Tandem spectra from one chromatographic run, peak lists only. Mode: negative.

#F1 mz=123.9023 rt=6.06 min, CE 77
42.4338:45 59.6447:37 74.8980:37 94.0299:48 117.3418:42 123.9024:999

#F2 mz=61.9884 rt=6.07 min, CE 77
45.9935:66 61.9885:999

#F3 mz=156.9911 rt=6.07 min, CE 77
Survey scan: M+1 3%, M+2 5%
59.0140:999 112.9228:61

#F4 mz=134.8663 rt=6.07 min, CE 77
57.0054:12 72.9096:15 134.8656:999

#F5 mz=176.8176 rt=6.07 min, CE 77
78.9190:564 93.9579:57 98.8587:58 176.8172:999

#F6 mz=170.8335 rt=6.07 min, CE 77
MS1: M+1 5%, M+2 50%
89.0422:110 142.0126:89 170.8333:999

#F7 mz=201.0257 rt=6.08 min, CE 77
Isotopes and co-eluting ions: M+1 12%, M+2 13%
59.0139:999 157.0360:63 201.0257:98

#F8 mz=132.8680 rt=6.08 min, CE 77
60.9657:18 62.9170:17 129.8887:16 132.8680:999

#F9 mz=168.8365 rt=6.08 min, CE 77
58.8300:78 137.0206:70 148.6894:83 168.8364:999

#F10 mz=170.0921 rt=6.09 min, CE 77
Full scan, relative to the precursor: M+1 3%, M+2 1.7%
72.0094:494 80.9170:301 153.0659:999 162.1675:140 170.0918:775

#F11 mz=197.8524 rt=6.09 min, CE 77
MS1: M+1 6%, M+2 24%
45.9936:50 61.9885:999

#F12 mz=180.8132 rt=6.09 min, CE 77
78.9188:115 80.9170:431 83.0253:169 149.1154:50 180.8135:999

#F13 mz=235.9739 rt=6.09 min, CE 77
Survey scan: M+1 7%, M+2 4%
54.5960:71 59.0140:999 76.2788:78 121.7267:71 149.7388:82 154.0583:176 187.8645:69 190.3041:73

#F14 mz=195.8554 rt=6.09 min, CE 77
61.9885:999

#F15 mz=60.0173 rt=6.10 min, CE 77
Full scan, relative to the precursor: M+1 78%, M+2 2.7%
59.0140:6 60.0173:999

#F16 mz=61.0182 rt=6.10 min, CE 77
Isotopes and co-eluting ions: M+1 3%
61.0182:999

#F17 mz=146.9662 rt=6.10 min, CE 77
61.9885:999

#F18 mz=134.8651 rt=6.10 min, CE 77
41.8566:33 50.1780:25 64.3093:26 89.7158:24 130.2127:25 134.8658:999

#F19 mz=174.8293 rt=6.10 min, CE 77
44.5040:84 48.0492:96 78.8262:84 93.0463:91 174.8286:999

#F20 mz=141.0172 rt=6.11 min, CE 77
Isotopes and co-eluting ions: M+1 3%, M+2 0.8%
59.0140:999

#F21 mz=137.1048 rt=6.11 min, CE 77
93.0283:12 93.0348:74 94.9803:15 137.1048:999

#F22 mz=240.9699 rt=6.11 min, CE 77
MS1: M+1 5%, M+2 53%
59.0140:999 61.9886:127

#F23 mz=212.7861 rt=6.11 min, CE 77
78.9190:999 212.7861:307

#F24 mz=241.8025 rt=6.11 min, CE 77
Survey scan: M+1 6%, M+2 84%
61.9885:999 241.8037:53

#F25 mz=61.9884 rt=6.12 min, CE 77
45.9935:68 61.9885:999

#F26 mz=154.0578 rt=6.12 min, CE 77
47.9995:999

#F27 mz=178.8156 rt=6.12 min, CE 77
64.0532:19 78.9190:205 80.9170:263 178.8154:999

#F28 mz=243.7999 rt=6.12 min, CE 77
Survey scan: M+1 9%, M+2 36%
59.0141:54 61.9885:999

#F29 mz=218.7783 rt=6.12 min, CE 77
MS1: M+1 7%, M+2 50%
78.9190:365 80.9170:999 218.7786:381

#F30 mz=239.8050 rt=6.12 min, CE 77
61.9885:999 239.8055:53

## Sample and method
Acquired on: Thermo Orbitrap Exploris 240
Sample: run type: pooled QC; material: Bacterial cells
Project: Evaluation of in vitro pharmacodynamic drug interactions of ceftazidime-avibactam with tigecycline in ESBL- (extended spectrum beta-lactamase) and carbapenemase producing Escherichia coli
